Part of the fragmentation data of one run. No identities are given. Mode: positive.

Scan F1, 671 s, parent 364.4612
strong (>30%): 290.3514 346.3254 347.3072
medium (5-30%): 112.0312 222.2753 233.2062 236.2727 252.1255 276.1935 281.3001 301.2422 302.2551 304.2566 305.1699 306.0833 314.9613 319.0930 320.3025 323.1514 331.2079
weak (<5%): 203.9810

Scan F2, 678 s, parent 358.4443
strong (>30%): 358.4447
weak (<5%): 92.0673 128.9534

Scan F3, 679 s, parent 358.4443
strong (>30%): 92.0614 300.2805 326.3055 340.1877 341.1658
medium (5-30%): 154.1765 199.0404 231.1027 242.0057 254.1121 259.9263 281.2633 284.2849 289.0555 296.3190 298.3022 299.1417 301.1091 316.3184 319.0168 322.8936 331.2849 333.1755 342.0113
weak (<5%): 277.0475

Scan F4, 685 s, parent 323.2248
strong (>30%): 305.2452
medium (5-30%): 166.1991 169.0804 241.0846 243.0949 263.1778 264.2430 277.3159 278.2262 282.8917 287.3321 306.3207
weak (<5%): 96.0888 97.0946 109.0873 146.9712 165.1256 168.2046 184.0222 203.2479 219.2604 224.2676 236.1089 239.2225 253.2159 256.1806 265.1970 280.1984 281.3273 291.3652 295.2381 304.3505

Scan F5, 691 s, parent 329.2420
strong (>30%): 253.0325 311.2258
medium (5-30%): 97.1098 149.0832 157.0443 175.0627 177.0260 183.0787 187.1500 251.0811 255.2526 257.2814 268.1989 269.1687 271.3168 273.2119 287.1957 297.1665 312.1290 314.0650
weak (<5%): 94.9912 136.9533 164.9830 186.0767 191.1808 198.9007 237.9525 270.1875 283.1669 285.7689 291.2520 294.1748

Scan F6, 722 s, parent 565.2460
strong (>30%): 509.1346
medium (5-30%): 271.1211 279.0666 335.0970 453.0832
weak (<5%): 215.0723 241.1246

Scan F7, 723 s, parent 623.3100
strong (>30%): 433.1537 434.1574 623.3158
medium (5-30%): 147.1168 244.9976 377.0913 378.0950 435.1599
weak (<5%): 148.1202 189.1637 190.1671 223.0517 239.0469 295.1091 296.1127 321.0286 510.1884 566.2511

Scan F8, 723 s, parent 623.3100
strong (>30%): 433.2021 434.1736
medium (5-30%): 321.0569 351.1736 352.1880 377.0983 378.1152 435.1563 454.1382 509.2338 510.2289 566.3183 567.2876
weak (<5%): 215.1595 223.0476 224.0258 239.0475 240.0382 245.0814 279.1268 280.1224 295.1017 296.1018 322.0708 453.1299 511.2205 565.3021

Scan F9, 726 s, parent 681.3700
strong (>30%): 599.3131 622.4611 623.4208 673.0930
medium (5-30%): 177.1175 221.1705 262.3178 273.8144 281.2631 295.8472 325.3298 341.4019 355.0897 355.7835 371.3262 409.4625 467.0908 500.7108 517.9392 546.9412 554.1607 561.4859 575.1776 596.2828 618.9093 619.6741 621.3365 624.2925 641.2547 645.4466 649.9433 651.0622 662.6100 663.6358 664.6257 672.1140

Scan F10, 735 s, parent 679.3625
strong (>30%): 661.4704 662.4841
medium (5-30%): 291.1330 411.3181 569.3173 574.7383 590.5876 594.2723 597.3063 616.9550 619.2369 620.3502 621.3291 635.1516 660.7898
weak (<5%): 184.0915 265.1770 298.0522 330.9228 335.1819 371.2657 373.1306 405.0708 440.1672 459.3897 504.1938 564.2532 567.6124 588.6841 593.3823 605.8353 611.3254 623.4517 643.5814 647.3606 649.0126

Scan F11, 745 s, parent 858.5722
strong (>30%): 317.7498 720.6669 771.5783 773.5550 774.3571 776.0092 776.8589 777.5121 781.1885 796.7873 798.5114 840.6849 841.6203 847.4238
medium (5-30%): 488.3202 503.5434 508.3436 517.3911 551.1259 554.2945 564.2467 584.1784 588.5057 672.1932 678.5931 692.6075 705.5208 752.1079 760.4172 766.6095 772.4880 791.4051 814.5090 815.2880 823.4409 833.5106

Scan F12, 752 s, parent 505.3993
strong (>30%): 496.9197 497.5246
medium (5-30%): 445.1906 447.2692 487.4590 488.4778
weak (<5%): 329.2859 371.0695 420.2231 453.2943 461.2652 469.7657

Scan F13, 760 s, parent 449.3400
strong (>30%): 290.2607 431.3175
medium (5-30%): 100.0177 123.0822 128.9630 142.1798 143.1308 150.0268 167.1375 169.0044 289.1377 294.0237 305.0987 307.2222 308.2203 309.2843 315.2473 319.1990 322.7018 323.3274 329.7367 341.9036 361.2455 364.0441 365.1686 367.0125 385.0878 388.9250 391.2260 391.9719 405.2682 407.1833 413.3970 432.3788 433.2268 438.5272

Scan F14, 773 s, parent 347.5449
strong (>30%): 291.1830
medium (5-30%): 201.1610 263.1142 264.7637 292.0267 329.3153
weak (<5%): 123.0889 128.9046 132.9800 179.2305 243.1872 287.0940 288.1802 289.3591 329.9573

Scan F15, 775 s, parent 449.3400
strong (>30%): 290.3141 308.3524 309.2589 367.0961 391.1861 431.4592
medium (5-30%): 85.1057 128.9644 149.1804 150.1577 151.0101 153.1531 165.1855 291.1506 307.2645 321.1996 348.3347 359.2272 362.9621 364.1149 365.2861 367.9527 383.2079 389.2247 392.0034 403.4887 405.0563 411.1956 413.2644 417.4214 422.2689 432.4930 441.3904
weak (<5%): 337.1931 343.2216 390.1489

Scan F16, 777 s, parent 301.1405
strong (>30%): 240.2667 243.2941 283.3427 284.2665
medium (5-30%): 115.1376 122.1513 135.1536 157.0704 159.1562 171.1758 189.0194 197.0769 205.2477 215.1020 216.0766 222.0026 233.2241 237.1545 250.0721 255.2117 257.3169 258.9699 274.9937

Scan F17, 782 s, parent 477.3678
strong (>30%): 459.3976 460.2759
medium (5-30%): 128.9198 240.2641 301.3058 307.1930 316.2271 343.1685 347.4075 349.3770 357.3854 358.3420 359.2062 369.4138 370.1865 391.0271 392.1406 401.0320 416.2655 417.2422 419.0588 419.9286 425.1172 427.3698 433.9445 437.2920 438.8519 441.3917 442.1768 445.4530 447.4405
weak (<5%): 285.2541 319.1924 327.0869 340.9323 460.9513

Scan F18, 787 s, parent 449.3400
strong (>30%): 291.2237 391.1300 431.3860
medium (5-30%): 128.9269 143.1127 147.1603 150.9181 279.2378 287.3210 289.2838 290.2439 308.1910 309.2212 329.1812 363.0377 363.9125 365.1802 366.9338 369.2610 372.8577 381.1593 386.7790 389.2949 390.3985 392.0107 404.3359 407.1992 408.1755 413.4799 420.4163 422.9337 432.3819 433.3877 440.4746 449.3431
weak (<5%): 155.0515

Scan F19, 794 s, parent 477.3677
strong (>30%): 417.1741 459.2538 460.3339
medium (5-30%): 123.0788 128.9337 242.2765 254.9866 265.1465 268.1671 301.2379 302.2893 337.1306 341.8157 344.2278 356.1680 357.0930 358.2840 391.9171 392.9993 394.2493 394.9437 400.3674 403.2741 418.2577 419.1748 434.1696 435.1321 437.1540 442.2224 461.5293 469.2740
weak (<5%): 163.0144 238.0084 351.8610 385.2426 408.0680

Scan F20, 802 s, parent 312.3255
strong (>30%): 252.3177 294.2689 295.2027
medium (5-30%): 108.0541 122.0924 133.0175 148.9177 150.1867 163.0965 172.1642 179.1057 180.2086 187.9156 194.1795 196.8523 207.1869 226.9455 228.0613 229.2635 230.0826 231.2627 234.2527 236.0292 237.9446 241.2729 244.9047 251.2776 253.2096 265.2586 267.1404 270.1275 276.2824
weak (<5%): 180.9479 266.0886

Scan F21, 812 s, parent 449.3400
strong (>30%): 128.9422 141.1548 142.1726 289.0852 290.1696 291.2291 308.1987 309.2062 389.1949 391.2497 413.3725 433.0082 440.5413
medium (5-30%): 99.0654 149.0538 151.0053 183.0182 195.1954 196.1065 238.9453 266.1022 305.8373 317.6757 329.0953 347.3634 365.0872 367.3568 368.0985 371.8593 373.9517 385.1939 393.0849 403.2047 417.3987 426.1916 438.4313

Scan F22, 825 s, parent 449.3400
strong (>30%): 99.1324 141.1796 290.2752 291.2964 308.2780
medium (5-30%): 113.1172 129.0326 129.9143 149.0787 150.0530 151.1790 167.1258 191.1712 196.1603 289.3611 305.3760 309.3283 323.3857 329.1805 333.3073 351.2683 364.0505 367.2600 374.1139 376.3005 379.4255 381.1189 385.4396 389.2647 390.3489 391.1124 392.7934 413.3533 432.4158 438.7927 441.9333

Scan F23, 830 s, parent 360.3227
strong (>30%): 275.0788 300.1668 301.2221 342.3437
medium (5-30%): 122.0652 184.0829 226.0662 235.9612 245.2962 297.2128 304.2585 314.2697 317.0029 318.2289 319.0705 327.2632 328.2718 343.1623 352.6562

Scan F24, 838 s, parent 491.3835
strong (>30%): 433.1675 473.3563 482.8956 483.5243
medium (5-30%): 357.2309 371.3125 406.2223 431.2433 449.2529 474.4210 477.4093 481.3717
weak (<5%): 105.9548 145.0832 187.2113 193.1990 193.9806 239.2839 358.1128 360.2617 373.2770 376.0161 379.1218 380.1158 385.3353 391.0418 393.9960 401.3635 414.3619 415.0605 422.4741 432.0204 434.0985 450.7817

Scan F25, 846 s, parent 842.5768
strong (>30%): 757.1261 757.7624 760.4940 782.4673 824.7051
medium (5-30%): 234.7573 442.3040 463.1687 477.2502 504.5129 522.4027 540.3741 698.6102 705.0129 710.7275 718.9459 726.2364 737.2239 741.6322 754.7983 778.0482 783.7032 784.3814 785.6422 802.6333 806.8406 825.6321
weak (<5%): 657.8071

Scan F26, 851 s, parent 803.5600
strong (>30%): 184.0733 219.1744 220.1777
medium (5-30%): 221.1814
weak (<5%): 128.9523 159.0741 173.1626 185.0768 243.8487 300.1320 341.2107 362.0226 382.0723 412.9598 567.3851 612.3662 650.1771 762.6550 792.6323

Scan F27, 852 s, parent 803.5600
strong (>30%): 219.1462 220.1483 786.3940
medium (5-30%): 203.1899 221.1715 729.4354 730.5007 785.2246
weak (<5%): 204.1041 561.4054 562.2441 721.4000

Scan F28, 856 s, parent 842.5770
strong (>30%): 722.6317 757.5701 760.4572 783.7781 784.5860 824.5508
medium (5-30%): 322.9886 575.4340 579.5865 600.3768 604.5063 615.3679 633.2234 657.4497 658.1171 672.3842 675.0434 739.4515 751.2651 758.1982 761.3321 762.6179 765.7745 774.8748 779.2594 782.4661 800.9926 804.0244 814.6080

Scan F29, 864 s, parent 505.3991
strong (>30%): 496.9152
medium (5-30%): 445.1341 447.2645 487.6681 497.5358
weak (<5%): 356.1072 370.9760 420.0676 421.1951 423.4191 446.5383 448.1907 463.2720

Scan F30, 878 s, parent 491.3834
strong (>30%): 482.8598
medium (5-30%): 371.1592 403.2512 406.0694 409.2124 431.4851 433.0182 447.4547 473.5498 474.3710 483.5638
weak (<5%): 120.9908 128.9494 190.0851 266.3212 273.7472 315.3368 357.2182 389.0206 449.8918 480.8344

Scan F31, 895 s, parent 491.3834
strong (>30%): 482.9540
medium (5-30%): 371.0298 409.1977 433.2286 473.4100
weak (<5%): 239.2566 336.3143 341.8167 343.1712 357.3153 379.3706 403.3120 406.1511 431.5204 446.9892 455.4002 458.5011 470.8381

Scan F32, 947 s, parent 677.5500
strong (>30%): 184.0733
medium (5-30%): 185.0770 186.0777

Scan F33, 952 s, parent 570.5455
strong (>30%): 225.1830 272.3041
medium (5-30%): 123.0634 135.0790 149.0683 207.1426 254.2796 328.3226 496.5341
weak (<5%): 121.0325 125.1168 137.0952 151.1113 153.1213 158.1812 163.1588 172.1929 253.2951 514.5865

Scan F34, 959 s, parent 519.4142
strong (>30%): 501.4611
medium (5-30%): 177.1678 281.2290 393.2010 459.1595 461.3912 510.6898
weak (<5%): 221.1708 223.1898 263.2917 319.2154 333.1723 333.7824 361.2748 406.8863 425.4173 437.2830 460.7206 464.5071 465.7505 489.5976 502.2613

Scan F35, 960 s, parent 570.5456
strong (>30%): 225.1323 272.2597 570.5524
medium (5-30%): 123.0560 135.0673 149.0680 254.2494 271.2631 328.3029 496.5145
weak (<5%): 121.0630 125.1380 137.1236 151.0977 153.1133 158.1511 163.1252 172.2023 207.1647 514.5813

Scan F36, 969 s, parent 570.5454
strong (>30%): 225.1214 272.2352
medium (5-30%): 135.0381 137.0415 149.1088 254.1956 271.2470 328.2711 496.4912
weak (<5%): 121.1180 123.0572 125.0988 144.1739 151.0872 153.0657 158.1280 163.0784 172.1768 207.1253 253.2069 514.5197

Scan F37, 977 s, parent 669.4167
strong (>30%): 611.4318
medium (5-30%): 284.2466 370.2562 472.7846 544.5004 545.4470 551.8304 554.3805 571.5565 651.4957
weak (<5%): 226.2421 279.2361 283.2532 311.2480 455.2603 462.1804 514.7604 541.4278 542.7909 555.3771 564.5679 572.2019 609.2636 614.1818 634.6762 652.5847

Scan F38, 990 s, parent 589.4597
strong (>30%): 531.5610
medium (5-30%): 263.2420 504.5189 529.6920 530.9028 553.6333 559.7042 571.4237
weak (<5%): 138.1732 147.1746 161.1339 185.2310 253.3007 261.3087 269.1659 271.0926 313.2457 319.1753 439.2252 477.4926 494.1756 507.1495 521.2428 525.0092 526.6037 562.3958 570.4058

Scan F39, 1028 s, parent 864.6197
strong (>30%): 806.4927
medium (5-30%): 667.6163 668.5287 711.9507 722.1367 779.5402 808.3932 846.7040
weak (<5%): 478.3755 524.5065 525.4004 604.6182 623.5997 625.3535 640.9638 643.6156 669.6819 712.8339 722.9595 802.5468 804.5856 807.5174 818.4931 847.6931

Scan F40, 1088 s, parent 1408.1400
strong (>30%): 703.6346 704.5670 886.6849 887.6378
medium (5-30%): 705.5366 888.6035
weak (<5%): 685.5858 686.6000 717.5851 718.5857

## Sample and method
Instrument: LTQ Velos ETD
This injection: method: LC-MS/MS lipidomics positive mode; run type: pooled QC
Data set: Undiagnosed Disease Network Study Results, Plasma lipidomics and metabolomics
